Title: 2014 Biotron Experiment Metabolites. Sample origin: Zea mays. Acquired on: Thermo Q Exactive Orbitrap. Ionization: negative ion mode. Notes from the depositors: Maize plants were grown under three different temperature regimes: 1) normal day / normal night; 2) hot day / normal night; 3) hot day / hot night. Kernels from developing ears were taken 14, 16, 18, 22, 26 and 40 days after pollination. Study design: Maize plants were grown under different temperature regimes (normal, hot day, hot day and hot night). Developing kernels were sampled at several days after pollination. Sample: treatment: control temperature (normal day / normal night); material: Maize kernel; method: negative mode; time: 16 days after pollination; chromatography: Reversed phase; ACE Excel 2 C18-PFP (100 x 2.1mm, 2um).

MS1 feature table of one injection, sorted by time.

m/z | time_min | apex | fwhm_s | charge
116.035 | 1.54 | 7.5e4 | 29 | -
198.894 | 1.54 | 5.0e4 | 28 | -
418.904 | 1.54 | 2.8e4 | 9 | -
228.994 | 1.54 | 2.8e4 | 6 | -
242.907 | 1.54 | 2.5e4 | 4 | -
164.948 | 1.56 | 1.4e5 | 38 | -
177.076 | 1.56 | 9.8e4 | 12 | -
226.917 | 1.56 | 2.8e4 | 35 | -
238.879 | 1.56 | 2.5e4 | 23 | -
568.916 | 1.56 | 2.3e4 | 9 | -
194.925 | 1.56 | 2.2e4 | 10 | -
243.062 | 1.58 | 8.8e4 | 11 | -
226.966 | 1.58 | 3.2e4 | 26 | -
134.054 | 1.59 | 9.9e4 | 10 | -
217.048 | 1.59 | 7.3e4 | 23 | -
200.056 | 1.59 | 5.0e4 | 17 | -
269.026 | 1.59 | 4.2e4 | 12 | -
295.065 | 1.59 | 4.2e4 | 22 | -
220.940 | 1.61 | 9.2e4 | 27 | -
186.929 | 1.61 | 6.1e4 | 31 | -
92.025 | 1.61 | 2.8e4 | 32 | -
120.020 | 1.61 | 2.5e4 | 19 | -
186.040 | 1.62 | 7.5e4 | 16 | -
394.890 | 1.62 | 2.8e4 | 20 | -
230.955 | 1.63 | 6.6e4 | 27 | -
318.830 | 1.63 | 5.7e4 | 34 | -
313.114 | 1.63 | 4.2e4 | 11 | -
248.040 | 1.63 | 3.2e4 | 10 | -
419.056 | 1.63 | 3.2e4 | 19 | -
204.051 | 1.64 | 2.1e5 | 17 | -
201.038 | 1.64 | 1.4e5 | 11 | -
475.167 | 1.64 | 1.1e5 | 10 | 1
458.015 | 1.64 | 6.4e4 | 16 | -
226.033 | 1.64 | 6.2e4 | 14 | -
204.957 | 1.64 | 5.3e4 | 28 | -
384.032 | 1.64 | 3.5e4 | 18 | -
635.902 | 1.64 | 2.4e4 | 8 | -
329.062 | 1.65 | 2.7e5 | 18 | -
390.029 | 1.65 | 2.0e5 | 20 | -
425.092 | 1.65 | 1.4e5 | 12 | 1
